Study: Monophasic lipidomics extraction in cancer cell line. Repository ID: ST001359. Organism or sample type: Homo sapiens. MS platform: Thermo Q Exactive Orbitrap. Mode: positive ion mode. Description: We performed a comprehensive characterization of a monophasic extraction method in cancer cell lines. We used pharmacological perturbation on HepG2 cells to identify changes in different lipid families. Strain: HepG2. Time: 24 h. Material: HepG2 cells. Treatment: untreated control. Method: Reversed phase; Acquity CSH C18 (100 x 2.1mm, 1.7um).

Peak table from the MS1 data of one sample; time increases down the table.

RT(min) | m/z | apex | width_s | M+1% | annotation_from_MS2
0.58 | 1004.4535 | 7.1e6 | 5 | 237 |
0.58 | 758.0990 | 7.1e6 | 5 | - |
0.58 | 835.2703 | 7.0e6 | 6 | - |
0.58 | 829.5162 | 6.9e6 | 6 | 66 |
0.58 | 654.2126 | 6.9e6 | 5 | - |
0.58 | 801.9999 | 6.7e6 | 6 | - |
0.58 | 645.3072 | 6.6e6 | 5 | - |
0.58 | 802.2506 | 6.5e6 | 6 | - |
0.58 | 700.4401 | 6.5e6 | 4 | - |
0.58 | 907.5626 | 6.5e6 | 6 | - |
0.58 | 1131.4945 | 6.4e6 | 4 | - |
0.58 | 790.9933 | 6.4e6 | 4 | - |
0.58 | 1027.3490 | 6.4e6 | 6 | - |
0.58 | 913.8517 | 6.4e6 | 6 | - |
0.58 | 926.4307 | 6.3e6 | 5 | - |
0.58 | 901.2713 | 6.3e6 | 4 | - |
0.58 | 846.4020 | 6.3e6 | 4 | - |
0.58 | 975.7712 | 6.3e6 | 4 | - |
0.58 | 914.5682 | 6.3e6 | 5 | - |
0.58 | 1175.3210 | 6.2e6 | 4 | - |
0.58 | 838.5214 | 6.2e6 | 4 | - |
0.58 | 953.2562 | 6.2e6 | 5 | - |
0.58 | 894.9837 | 6.1e6 | 5 | - |
0.58 | 658.4145 | 6.1e6 | 6 | - |
0.58 | 744.4658 | 6.0e6 | 4 | - |
0.58 | 933.4363 | 6.0e6 | 6 | - |
0.60 | 876.5444 | 1.1e7 | 5 | - |
0.60 | 1041.1420 | 1.1e7 | 5 | 170 |
0.60 | 1175.5220 | 8.8e6 | 5 | - |
0.60 | 1149.1061 | 8.1e6 | 4 | - |
0.60 | 1158.1121 | 7.9e6 | 5 | - |
0.60 | 1140.3018 | 7.5e6 | 4 | - |
0.60 | 1167.1173 | 7.4e6 | 5 | - |
0.60 | 1140.5014 | 7.1e6 | 5 | - |
0.60 | 780.2377 | 7.0e6 | 5 | - |
0.60 | 1149.5071 | 6.9e6 | 4 | - |
0.60 | 1184.1266 | 6.7e6 | 4 | - |
0.60 | 968.2661 | 6.7e6 | 5 | - |
0.60 | 1193.1320 | 6.6e6 | 5 | - |
0.60 | 982.4412 | 6.2e6 | 5 | 169 |
0.64 | 308.0913 | 1.0e7 | 4 | - |
0.71 | 280.0927 | 5.4e7 | 4 | 9 | C8H20NO6P [M+Na]+
0.71 | 296.0669 | 2.4e7 | 6 | 9 | C8H20NO6P [M+K]+
0.71 | 348.0804 | 1.2e7 | 3 | - |
0.71 | 330.0739 | 7.9e6 | 9 | 10 |
0.71 | 352.0559 | 7.4e6 | 6 | 11 |
0.73 | 374.0379 | 1.0e7 | 6 | 10 |
0.73 | 242.9262 | 6.7e6 | 5 | - |
0.91 | 435.2160 | 1.3e7 | 8 | 25 |
1.63 | 282.2794 | 7.6e6 | 8 | 20 | C18H36NO+
1.89 | 496.3405 | 4.5e7 | 8 | 27 | LPC 16:0, C24H50NO7P [M+H]+
2.01 | 522.3562 | 1.8e7 | 8 | 30 | LPC 18:1, C26H52NO7P [M+H]+
2.13 | 480.3095 | 7.8e6 | 8 | 26 | LPE 18:1, C23H46NO7P [M+H]+
2.21 | 480.1581 | 7.8e6 | 10 | 44 |
2.23 | 269.0997 | 1.0e7 | 7 | 19 |
2.81 | 524.3722 | 1.1e7 | 7 | 29 | LPC 18:0, C26H54NO7P [M+H]+
2.95 | 482.3251 | 6.4e6 | 7 | 26 |
3.25 | 371.1014 | 1.7e7 | 7 | 34 |
3.26 | 554.1767 | 5.9e7 | 7 | 52 |
3.95 | 417.3370 | 1.1e7 | 7 | 30 | Tigogenin, C27H44O3 [M+H]+
4.37 | 628.1954 | 1.5e8 | 5 | 59 |
4.38 | 401.3413 | 6.7e6 | 5 | 30 | C27H45O2+
4.52 | 367.3365 | 2.2e7 | 5 | 30 |
4.65 | 391.2846 | 9.4e7 | 5 | 27 |
4.65 | 478.3894 | 2.4e7 | 5 | 32 |
4.65 | 413.2662 | 1.9e7 | 5 | 26 |
4.65 | 492.4049 | 1.1e7 | 5 | 33 |
4.65 | 803.5435 | 7.3e6 | 4 | 50 |
5.36 | 702.2142 | 2.1e8 | 4 | 67 |
5.37 | 729.2233 | 6.0e6 | 5 | 56 |
5.39 | 338.3417 | 1.4e7 | 5 | 25 |
5.51 | 1006.6630 | 6.6e6 | 4 | 67 |
6.28 | 776.2330 | 2.2e8 | 4 | 74 |
6.28 | 803.2416 | 8.6e6 | 5 | 64 |
6.31 | 1169.7158 | 1.1e7 | 5 | 67 |
6.31 | 778.5370 | 7.4e6 | 5 | 51 |
6.42 | 838.5601 | 8.0e6 | 6 | 51 | C46H81NO10P+
6.49 | 675.5439 | 1.6e8 | 4 | 42 | C37H75N2O6P [M+H]+
6.56 | 279.1593 | 1.4e7 | 346 | 18 | C16H23O4+
6.59 | 728.5223 | 1.2e7 | 5 | 45 |
6.59 | 778.5378 | 1.2e7 | 4 | 50 |
6.62 | 678.5071 | 1.7e8 | 5 | 41 | C36H72NO8P [M+H]+
6.66 | 701.5589 | 1.0e8 | 4 | 45 | C39H78N2O6P+
6.66 | 900.5593 | 1.6e7 | 4 | 55 | PI 38:6, C47H79O13P [M+NH4]+
6.66 | 905.5144 | 6.4e6 | 4 | 52 | C47H79NaO13P+
6.71 | 804.5531 | 4.8e7 | 5 | 51 | C46H79NO8P+
6.71 | 754.5373 | 3.8e7 | 5 | 48 |
6.71 | 942.5810 | 6.3e6 | 5 | 53 |
6.73 | 854.5686 | 7.1e6 | 4 | 57 |
6.76 | 704.5226 | 4.9e8 | 6 | 42 | C38H74NO8P [M+H]+
6.76 | 926.5747 | 1.4e7 | 6 | 58 | PI 40:7, C49H81O13P [M+NH4]+
6.76 | 876.5589 | 1.1e7 | 6 | 53 |
6.76 | 726.5029 | 7.0e6 | 6 | 46 |
6.81 | 808.5117 | 3.5e7 | 5 | 51 | PS 38:6, C44H74NO10P [M+H]+
6.82 | 736.4903 | 1.2e7 | 4 | 45 | PE 36:6, C41H70NO8P [M+H]+
6.88 | 677.5593 | 4.6e7 | 5 | 40 |
6.90 | 730.5376 | 8.2e8 | 6 | 45 | C40H77NO8P+
6.90 | 834.5270 | 6.3e7 | 6 | 54 |
6.90 | 728.5225 | 2.1e7 | 6 | 44 | C40H75NO8P+
6.90 | 752.5182 | 1.1e7 | 6 | 46 | C40H76NO8P [M+Na]+
6.90 | 599.5031 | 8.7e6 | 5 | 45 |
6.90 | 856.5086 | 6.2e6 | 6 | 81 |
6.91 | 876.5587 | 3.1e7 | 5 | 49 |
6.91 | 852.5585 | 7.5e6 | 16 | 48 | C43H79O13P [M+NH4]+
6.91 | 859.5320 | 6.0e6 | 5 | 48 |
6.95 | 692.5228 | 2.2e7 | 5 | 42 | C37H74NO8P [M+H]+
6.96 | 780.5527 | 9.6e7 | 6 | 49 |
6.96 | 762.5057 | 6.2e7 | 5 | 48 | PE 38:7, C43H72NO8P [M+H]+
6.96 | 830.5686 | 2.5e7 | 7 | 53 |
6.96 | 712.4913 | 9.7e6 | 5 | 43 | PE 34:4, C39H70NO8P [M+H]+
6.99 | 907.5296 | 1.4e7 | 6 | 50 | C47H81O13P [M+Na]+
7.00 | 902.5746 | 7.3e7 | 6 | 53 | PI 38:5, C47H81O13P [M+NH4]+
7.00 | 806.5683 | 2.2e7 | 6 | 50 | PC 38:6, C46H80NO8P [M+H]+
7.00 | 625.5190 | 1.4e7 | 6 | 45 |
7.00 | 885.5479 | 1.2e7 | 6 | 53 | C47H81O13P [M+H]+
7.03 | 689.5595 | 2.2e8 | 5 | 44 |
7.05 | 626.2156 | 6.6e6 | 4 | 53 |
7.06 | 784.5117 | 3.3e7 | 5 | 47 | PS 36:4, C42H74NO10P [M+H]+
7.06 | 856.5838 | 6.5e6 | 13 | 57 | PC 42:9, C50H82NO8P [M+H]+
7.09 | 742.5372 | 9.0e6 | 5 | 46 | C41H76NO8P [M+H]+
7.09 | 792.5527 | 9.0e6 | 5 | 54 |
7.09 | 712.4919 | 7.5e6 | 5 | 46 |
7.10 | 385.3463 | 1.0e7 | 6 | 28 |
7.12 | 734.4961 | 2.6e7 | 16 | 42 | PS 32:1, C38H72NO10P [M+H]+
7.14 | 692.5228 | 1.2e8 | 5 | 42 | C37H74NO8P [M+H]+
7.15 | 756.5534 | 3.0e8 | 7 | 47 |
7.15 | 810.5275 | 4.1e7 | 6 | 51 | PS 38:5, C44H76NO10P [M+H]+
7.15 | 688.4916 | 2.9e7 | 5 | 43 |
7.17 | 850.2507 | 2.1e8 | 4 | 81 |
7.19 | 780.5529 | 2.2e8 | 6 | 49 |
7.21 | 768.5530 | 2.0e7 | 6 | 47 |
7.21 | 818.5684 | 9.7e6 | 6 | 53 |
7.21 | 788.5212 | 9.6e6 | 6 | 47 | C45H75NO8P+
7.22 | 738.5065 | 5.6e7 | 5 | 48 | PE 36:5, C41H72NO8P [M+H]+
7.22 | 890.5743 | 7.7e6 | 6 | 52 | PI 37:4, C46H81O13P [M+NH4]+
7.23 | 760.5129 | 1.8e7 | 9 | 44 |
7.23 | 719.5695 | 1.5e7 | 4 | 48 | C39H79N2O7P [M+H]+
7.26 | 718.5390 | 2.1e8 | 5 | 43 |
7.28 | 806.5688 | 8.4e7 | 8 | 53 |
7.30 | 878.5751 | 1.5e7 | 10 | 48 | PI 36:3, C45H81O13P [M+NH4]+
7.35 | 768.5533 | 1.4e7 | 6 | - |
7.39 | 878.6195 | 1.1e7 | 5 | 55 |
7.41 | 715.5111 | 1.0e7 | 7 | - |
7.42 | 703.5757 | 9.5e7 | 5 | 44 |
7.42 | 856.5845 | 1.7e7 | 5 | 53 | PC 42:9, C50H82NO8P [M+H]+
7.42 | 691.5755 | 1.5e7 | 5 | 40 | C38H79N2O6P [M+H]+
7.44 | 738.5073 | 5.3e7 | 6 | 48 | PE 36:5, C41H72NO8P [M+H]+
7.44 | 776.5217 | 7.6e6 | 7 | 48 | C44H75NO8P+
7.46 | 726.5078 | 6.3e6 | 7 | 42 | C40H72NO8P [M+H]+
7.49 | 904.5908 | 3.7e7 | 7 | 54 | PI 38:4, C47H83O13P [M+NH4]+
7.49 | 887.5643 | 6.8e6 | 7 | 47 | C47H83O13P [M+H]+
7.49 | 986.6075 | 6.5e6 | 3 | 54 |
7.49 | 730.5385 | 1.9e8 | 6 | 44 | C40H77NO8P+
7.49 | 706.5385 | 3.0e7 | 6 | 42 | C38H77NO8P+
7.49 | 786.5290 | 2.7e7 | 6 | 46 | PS 36:3, C42H76NO10P [M+H]+
7.49 | 792.5742 | 2.4e7 | 7 | 46 |
7.49 | 627.5349 | 7.6e6 | 9 | 43 |
7.49 | 775.5481 | 7.4e6 | 7 | 38 |
7.49 | 339.2892 | 7.3e6 | 8 | 20 | C21H39O3+
7.51 | 714.5062 | 2.7e7 | 5 | - | C39H73NO8P+
7.51 | 836.5418 | 6.5e6 | 6 | - |
7.53 | 744.5536 | 2.1e8 | 6 | 46 |
7.53 | 764.5218 | 2.0e8 | 5 | 51 | PE 38:6, C43H74NO8P [M+H]+
7.53 | 768.5549 | 6.2e6 | 4 | 48 |
7.56 | 703.5753 | 2.6e9 | 6 | 44 |
7.56 | 369.3513 | 1.3e7 | 10 | 30 | C27H45+
7.58 | 806.5688 | 8.1e8 | 6 | 51 |
7.58 | 725.5554 | 1.3e7 | 7 | 42 |
7.59 | 756.5533 | 5.4e8 | 5 | 47 |
7.61 | 601.5191 | 3.5e7 | 6 | 43 |
7.61 | 861.5484 | 2.4e7 | 5 | 49 | C45H81O13P [M+H]+
7.63 | 878.5748 | 1.2e8 | 5 | 47 |
7.63 | 928.5907 | 5.9e7 | 4 | 56 | PI 40:6, C49H83O13P [M+NH4]+
7.63 | 862.6246 | 4.7e7 | 5 | 51 | C46H87NO13 [M+H]+
7.63 | 651.5337 | 9.7e6 | 5 | 42 |
7.63 | 911.5642 | 6.6e6 | 4 | 60 |
7.64 | 706.5384 | 3.3e9 | 5 | 42 | C38H77NO8P+
7.64 | 770.5685 | 4.0e7 | 9 | 50 |
7.64 | 718.5364 | 2.5e7 | 6 | 41 |
7.64 | 728.5192 | 1.8e7 | 5 | 43 |
7.66 | 702.5097 | 7.0e6 | 6 | - |
7.68 | 832.5845 | 3.0e8 | 7 | 56 | C48H82NO8P [M+H]+
7.68 | 887.5640 | 3.6e7 | 6 | 55 | C47H83O13P [M+H]+
7.70 | 782.5688 | 4.6e8 | 5 | 49 |
7.70 | 904.5906 | 2.0e8 | 6 | 56 | PI 38:4, C47H83O13P [M+NH4]+
7.70 | 627.5348 | 4.8e7 | 5 | 45 | C41H72O5 [M+H-H2O]+
7.70 | 909.5452 | 1.1e7 | 5 | 50 |
7.70 | 776.5803 | 9.5e6 | 5 | 50 |
7.71 | 729.5912 | 7.1e7 | 5 | 48 |
7.71 | 854.5741 | 2.1e7 | 7 | 51 | PI 34:1, C43H81O13P [M+NH4]+
7.71 | 752.5211 | 1.1e7 | 6 | 51 | C42H75NO8P+
7.71 | 577.5197 | 1.1e7 | 6 | 37 | C37H69O4+
7.71 | 716.5690 | 9.4e6 | 5 | 40 | HexCer 34:1;O3, C40H77NO9 [M+H]+
7.75 | 786.5274 | 3.0e7 | 6 | 52 | PS 36:3, C42H76NO10P [M+H]+
7.75 | 858.5977 | 7.2e6 | 8 | 48 | C50H84NO8P [M+H]+
7.77 | 836.5432 | 3.6e8 | 6 | 53 | PS 40:6, C46H78NO10P [M+H]+
7.79 | 732.5545 | 6.6e9 | 7 | 45 |
7.79 | 754.5340 | 2.2e7 | 9 | 40 |
7.79 | 733.0770 | 8.5e6 | 7 | 47 |
7.82 | 880.5906 | 3.1e7 | 12 | 48 | PI 36:2, C45H83O13P [M+NH4]+
7.82 | 863.5624 | 1.1e7 | 10 | 43 |
7.82 | 862.5597 | 8.7e6 | 7 | - |
7.83 | 782.5681 | 6.2e8 | 5 | 50 |
7.83 | 764.5213 | 4.6e8 | 5 | 48 | PE 38:6, C43H74NO8P [M+H]+
7.83 | 536.1657 | 6.3e7 | 5 | 45 |
7.85 | 812.5442 | 1.2e7 | 8 | 51 |
7.86 | 904.5907 | 1.7e8 | 6 | 53 |
7.86 | 714.5080 | 5.0e7 | 6 | 41 | PE 34:3, C39H72NO8P [M+H]+
7.86 | 627.5349 | 4.2e7 | 5 | 48 |
7.86 | 887.5639 | 3.0e7 | 6 | 58 |
7.86 | 758.4767 | 6.2e6 | 4 | 50 |
7.88 | 820.5834 | 8.5e6 | 8 | 51 |
7.90 | 717.5921 | 3.2e7 | 5 | 45 |
7.90 | 930.6057 | 1.1e7 | 5 | 62 | PI 40:5, C49H85O13P [M+NH4]+
7.92 | 790.5376 | 5.7e8 | 5 | 51 | PE 40:7, C45H76NO8P [M+H]+
7.92 | 808.5844 | 3.4e8 | 6 | 51 |
7.92 | 664.4912 | 8.7e6 | 6 | 37 | PE 30:0, C35H70NO8P [M+H]+
7.92 | 918.6052 | 7.8e6 | 6 | 40 | PI 39:4, C48H85O13P [M+NH4]+
7.95 | 705.5916 | 3.0e8 | 5 | 45 | C39H82N2O6P+
7.95 | 740.5225 | 1.5e8 | 6 | 46 | PE 36:4, C41H74NO8P [M+H]+
7.95 | 762.5271 | 4.7e7 | 10 | 50 | PS 34:1, C40H76NO10P [M+H]+
7.97 | 720.5552 | 2.2e8 | 6 | 43 | C39H79NO8P+
7.97 | 834.6003 | 4.2e7 | 7 | 57 | C48H84NO8P [M+H]+
7.97 | 766.5611 | 2.5e7 | 5 | 47 |
7.97 | 577.5193 | 1.6e7 | 5 | 39 | C37H69O4+
7.99 | 924.2699 | 1.3e8 | 5 | 90 |
7.99 | 700.5730 | 2.7e7 | 4 | 42 | HexCer 34:1;O2, C40H77NO8 [M+H]+
8.01 | 780.5506 | 1.5e7 | 7 | 45 | C42H80NO8P [M+Na]+
8.02 | 758.5699 | 3.1e9 | 7 | 47 |
8.02 | 812.5431 | 2.2e8 | 6 | 49 |
8.02 | 906.6064 | 3.2e7 | 10 | 52 | PI 38:3, C47H85O13P [M+NH4]+
8.02 | 889.5796 | 7.0e6 | 9 | 54 |
8.04 | 690.5075 | 2.1e8 | 5 | 44 |
8.06 | 838.5587 | 5.2e7 | 6 | 48 |
8.06 | 820.5853 | 8.6e6 | 5 | 51 | C47H82NO8P [M+H]+
8.08 | 770.5693 | 1.6e8 | 6 | 49 |
8.08 | 892.5906 | 3.3e7 | 5 | 49 | PI 37:3, C46H83O13P [M+NH4]+
8.08 | 615.5351 | 1.1e7 | 5 | 35 |
8.08 | 875.5631 | 6.6e6 | 5 | 56 |
8.10 | 740.5235 | 5.8e8 | 5 | 47 | C41H75NO8P+
8.10 | 717.5912 | 6.6e7 | 5 | 43 |
8.11 | 784.5847 | 1.5e9 | 9 | 49 |
8.15 | 720.5547 | 4.9e8 | 5 | 43 | C39H79NO8P+
8.15 | 716.5238 | 3.7e8 | 7 | 44 | C39H75NO8P+
8.15 | 880.5908 | 3.3e7 | 6 | 55 | PI 36:2, C45H83O13P [M+NH4]+
8.15 | 603.5349 | 1.2e7 | 6 | 44 |
8.15 | 778.5373 | 9.5e6 | 6 | 53 | C44H77NO8P+
8.17 | 796.5839 | 1.1e8 | 7 | 53 |
8.18 | 766.5385 | 9.1e8 | 6 | 49 | PE 38:5, C43H76NO8P [M+H]+
8.18 | 834.6003 | 5.6e7 | 6 | 54 |
8.18 | 625.5194 | 6.7e6 | 6 | 45 | C39H70NaO4+
8.22 | 792.5525 | 3.8e7 | 6 | 48 | C45H79NO8P+
8.22 | 788.5445 | 2.4e7 | 11 | 50 | PS 36:2, C42H78NO10P [M+H]+
8.22 | 716.5575 | 1.4e7 | 5 | 44 |
8.24 | 930.6072 | 1.2e7 | 5 | 53 | PI 40:5, C49H85O13P [M+NH4]+
8.24 | 692.5587 | 6.6e6 | 6 | 46 | PC O-30:0, C38H78NO7P [M+H]+
8.26 | 746.5705 | 1.3e9 | 6 | 47 |
8.26 | 860.6155 | 1.6e7 | 9 | 58 |
8.26 | 806.5669 | 7.8e6 | 9 | 55 |
8.27 | 800.5426 | 8.4e6 | 6 | 50 |
8.29 | 719.6078 | 9.0e6 | 6 | 40 | SM 35:0;O2, C40H83N2O6P [M+H]+
8.29 | 792.5893 | 6.3e6 | 5 | 53 |
8.31 | 906.6067 | 5.4e7 | 11 | 56 | PI 38:3, C47H85O13P [M+NH4]+
8.31 | 1194.8185 | 1.4e7 | 5 | 75 |
8.31 | 629.5506 | 1.1e7 | 11 | 50 |
8.31 | 889.5802 | 1.0e7 | 11 | - | C47H85O13P [M+H]+
8.33 | 810.6003 | 4.5e8 | 11 | 53 | C46H85NO8P+
8.33 | 728.5238 | 3.7e7 | 5 | 42 |
8.33 | 778.5383 | 1.4e7 | 5 | 52 | C44H77NO8P+
8.34 | 778.5952 | 1.9e7 | 5 | 44 |
8.36 | 772.5855 | 6.2e8 | 7 | 49 | C43H82NO8P [M+H]+
8.36 | 742.5395 | 3.4e8 | 7 | 46 | PE 36:3, C41H76NO8P [M+H]+
8.36 | 718.5753 | 1.2e7 | 7 | 47 |
8.36 | 932.6228 | 9.1e6 | 7 | 56 | PI 40:4, C49H87O13P [M+NH4]+
8.38 | 822.5995 | 1.2e7 | 6 | 57 | C47H84NO8P [M+H]+
8.38 | 764.5208 | 9.5e6 | 9 | 44 | C41H76NNaO8P+
8.40 | 838.5585 | 2.3e7 | 5 | 52 |
8.42 | 754.5389 | 6.7e7 | 6 | 48 |
8.42 | 814.5588 | 4.3e7 | 10 | 49 |
8.47 | 719.6074 | 1.1e7 | 6 | 47 |
8.47 | 794.6051 | 7.2e6 | 6 | 49 | C46H84NO7P [M+H]+
8.49 | 734.5705 | 1.4e8 | 6 | 44 |
8.50 | 798.6000 | 5.9e7 | 9 | 50 | C45H85NO8P+
8.50 | 911.5617 | 1.5e7 | 7 | 48 | C47H85NaO13P+
8.52 | 906.6067 | 4.4e8 | 5 | 53 | PI 38:3, C47H85O13P [M+NH4]+
8.52 | 629.5508 | 1.2e8 | 5 | 48 |
8.52 | 889.5806 | 9.4e7 | 5 | 51 |
8.52 | 704.5235 | 2.0e7 | 6 | 49 |
8.52 | 932.6230 | 8.4e6 | 7 | 52 | PI 40:4, C49H87O13P [M+NH4]+
8.52 | 818.5679 | 7.8e6 | 6 | 51 | C47H81NO8P+
8.53 | 784.5858 | 1.9e9 | 5 | 50 |
8.53 | 834.6005 | 1.7e8 | 6 | 53 | C48H84NO8P [M+H]+
8.55 | 860.6160 | 2.2e7 | 5 | 61 |
8.55 | 806.5672 | 9.1e6 | 6 | 45 |
8.57 | 792.5530 | 2.7e7 | 7 | 48 | PE 40:6, C45H78NO8P [M+H]+
8.59 | 731.6077 | 4.3e8 | 5 | 47 | C41H84N2O6P+
8.59 | 768.5541 | 1.2e8 | 7 | 49 |
8.59 | 754.5383 | 2.3e7 | 5 | 48 |
8.59 | 837.6185 | 1.5e7 | 13 | 30 |
8.59 | 894.6061 | 7.6e6 | 5 | 54 | PI 37:2, C46H85O13P [M+NH4]+
8.61 | 810.6004 | 5.8e8 | 6 | 51 | C46H85NO8P+
8.61 | 730.5402 | 3.3e7 | 7 | 43 | C40H77NO8P+
8.62 | 734.5707 | 3.2e9 | 5 | 45 |
8.62 | 756.5503 | 1.8e7 | 6 | 43 |
8.62 | 780.5519 | 7.9e6 | 7 | 52 | C44H79NO8P+
8.64 | 890.6542 | 7.2e6 | 6 | 62 | C48H91NO13 [M+H]+
8.68 | 782.5650 | 2.0e7 | 9 | 44 |
8.68 | 882.6080 | 1.1e7 | 8 | 51 | PI 36:1, C45H85O13P [M+NH4]+
8.69 | 760.6439 | 1.7e7 | 7 | 58 |
8.70 | 814.5584 | 5.0e7 | 7 | 52 |
8.70 | 862.6341 | 8.2e6 | 8 | 54 |
8.72 | 760.5860 | 7.0e9 | 8 | 47 |
8.73 | 920.6243 | 7.2e6 | 6 | 58 |
8.75 | 999.2892 | 6.4e7 | 5 | 88 |
8.75 | 998.2891 | 5.9e7 | 5 | - |
8.75 | 757.6247 | 1.7e7 | 6 | 53 |
8.78 | 610.1847 | 5.4e7 | 5 | 55 |
8.80 | 792.5526 | 2.4e8 | 5 | 50 | PE 40:6, C45H78NO8P [M+H]+
8.80 | 810.5990 | 9.6e7 | 5 | 49 | C46H85NO8P+
8.81 | 786.6008 | 4.1e9 | 9 | 50 | C44H85NO8P+
8.81 | 742.5396 | 3.4e8 | 6 | 46 | PE 36:3, C41H76NO8P [M+H]+
8.81 | 818.5695 | 1.7e7 | 5 | 51 | C47H81NO8P+
8.83 | 836.6156 | 4.3e7 | 6 | 57 |
8.83 | 908.6214 | 1.8e7 | 8 | 56 | PI 38:2, C47H87O13P [M+NH4]+
8.83 | 808.5814 | 1.7e7 | 8 | 47 |
8.83 | 787.6642 | 8.6e6 | 9 | - |
8.84 | 538.5198 | 4.5e7 | 5 | 36 | Cer 34:1;O2, C34H67NO3 [M+H]+
8.84 | 520.5090 | 2.5e7 | 5 | 36 | Cer 34:1;O2, C34H67NO3 [M+H-H2O]+
8.86 | 862.6339 | 6.0e6 | 8 | 59 | PC 42:6, C50H88NO8P [M+H]+
8.88 | 768.5549 | 4.8e8 | 6 | 49 |
8.90 | 692.5232 | 2.2e7 | 5 | 46 | PE 32:0, C37H74NO8P [M+H]+
8.91 | 748.5862 | 4.2e8 | 6 | 46 | C41H82NO8P [M+H]+
8.91 | 790.5595 | 2.0e7 | 8 | 46 |
8.91 | 745.6234 | 1.7e7 | 6 | 47 | C42H85N2O6P [M+H]+
8.93 | 812.6157 | 4.6e8 | 10 | 52 |
8.97 | 733.6228 | 1.1e8 | 6 | 46 | C41H85N2O6P [M+H]+
8.97 | 756.5551 | 7.5e6 | 14 | 51 |
8.99 | 718.5393 | 3.4e8 | 7 | 44 | PE 34:1, C39H76NO8P [M+H]+
8.99 | 740.5208 | 9.0e6 | 7 | 45 | C39H76NO8P [M+Na]+
8.99 | 728.6042 | 8.2e6 | 5 | 47 | HexCer 36:1;O2, C42H81NO8 [M+H]+
9.00 | 809.6523 | 6.3e6 | 7 | 50 |
9.02 | 774.6012 | 2.7e8 | 18 | 47 |
9.02 | 798.6002 | 5.0e7 | 5 | 50 | C45H85NO8P+
9.02 | 908.6223 | 3.4e7 | 5 | 53 | PI 38:2, C47H87O13P [M+NH4]+
9.02 | 631.5666 | 1.3e7 | 5 | 44 |
9.02 | 891.5956 | 7.8e6 | 5 | 47 |
9.04 | 768.5545 | 7.8e8 | 5 | 49 |
9.04 | 824.6157 | 1.7e7 | 7 | 54 | C47H86NO8P [M+H]+
9.06 | 744.5554 | 3.9e8 | 7 | 47 |
9.06 | 790.5314 | 7.9e6 | 6 | 54 |
9.07 | 794.5688 | 6.8e7 | 5 | 51 | PE 40:5, C45H80NO8P [M+H]+
9.07 | 718.5751 | 2.1e7 | 5 | 46 |
9.07 | 771.6375 | 1.2e7 | 5 | 53 |
9.09 | 748.5862 | 9.6e7 | 5 | 47 | C41H82NO8P [M+H]+
9.09 | 745.6222 | 6.4e7 | 4 | 47 |
9.09 | 663.4544 | 1.4e7 | 7 | 46 |
9.09 | 680.4810 | 8.5e6 | 7 | 49 |
9.09 | 766.5367 | 8.5e6 | 17 | 49 |
9.09 | 862.6318 | 8.5e6 | 6 | 50 |
9.11 | 750.5594 | 1.8e7 | 6 | 55 |
9.11 | 764.5750 | 1.1e7 | 6 | 55 |
9.15 | 744.5898 | 2.4e7 | 6 | 41 |
9.15 | 836.6159 | 1.4e7 | 5 | 53 |
9.16 | 934.6384 | 7.7e6 | 5 | 52 | PI 40:3, C49H89O13P [M+NH4]+
9.18 | 540.5357 | 3.6e7 | 5 | 38 |
9.20 | 838.6318 | 3.4e7 | 10 | 51 |
9.20 | 770.5711 | 3.3e7 | 9 | 47 | C43H81NO8P+
9.20 | 720.5915 | 1.1e7 | 5 | 45 | C40H83NO7P+
9.20 | 1068.6871 | 9.3e6 | 5 | 62 |
9.20 | 797.6542 | 7.1e6 | 6 | 53 | C46H90N2O6P+
9.20 | 770.6062 | 6.0e6 | 12 | 46 |
9.22 | 800.6169 | 1.4e8 | 8 | 51 |
9.25 | 762.6017 | 7.1e7 | 8 | 46 | C42H84NO8P [M+H]+
9.25 | 746.6075 | 3.1e7 | 6 | 46 |
9.25 | 732.5558 | 1.3e7 | 10 | 47 |
9.27 | 756.5554 | 4.2e7 | 6 | 48 | PE 37:3, C42H78NO8P [M+H]+
9.30 | 782.5706 | 6.2e6 | 8 | 49 |
9.35 | 658.5420 | 8.0e6 | 6 | 44 |
9.39 | 794.5703 | 1.4e7 | 5 | 48 |
9.41 | 826.6324 | 7.3e6 | 10 | 49 |
9.42 | 1072.3093 | 1.3e8 | 5 | 101 |
9.42 | 770.5708 | 4.7e7 | 6 | 47 | PE 38:3, C43H80NO8P [M+H]+
9.45 | 812.6173 | 2.8e8 | 5 | 52 |
9.45 | 732.5552 | 1.4e7 | 6 | 44 |
9.46 | 838.6318 | 4.7e7 | 6 | 54 |
9.46 | 758.5713 | 6.9e6 | 9 | 50 |
9.52 | 785.6535 | 1.3e8 | 5 | 51 |
9.54 | 762.6020 | 4.3e8 | 5 | 47 | C42H84NO8P [M+H]+
9.54 | 784.5834 | 8.1e6 | 6 | 48 |
9.55 | 759.6391 | 2.5e8 | 5 | 50 | C43H88N2O6P+
9.55 | 684.2037 | 7.0e7 | 5 | 66 |
9.56 | 918.6875 | 9.1e6 | 5 | 60 | C50H95NO13 [M+H]+
9.63 | 908.5748 | 7.9e6 | 7 | 52 |
9.63 | 549.4882 | 7.7e6 | 6 | 36 | C35H66O5 [M+H-H2O]+
9.64 | 788.6172 | 1.3e9 | 8 | 49 | C44H87NO8P+
9.64 | 814.6312 | 3.7e8 | 8 | 51 | C46H88NO8P [M+H]+
9.64 | 811.6681 | 9.8e7 | 7 | 52 | C47H91N2O6P [M+H]+
9.64 | 584.5255 | 3.1e7 | 6 | 38 | DG 32:1, C35H66O5 [M+NH4]+
9.64 | 810.5976 | 2.6e7 | 7 | 43 | C44H86NNaO8P+
9.64 | 836.6137 | 6.9e6 | 7 | 52 |
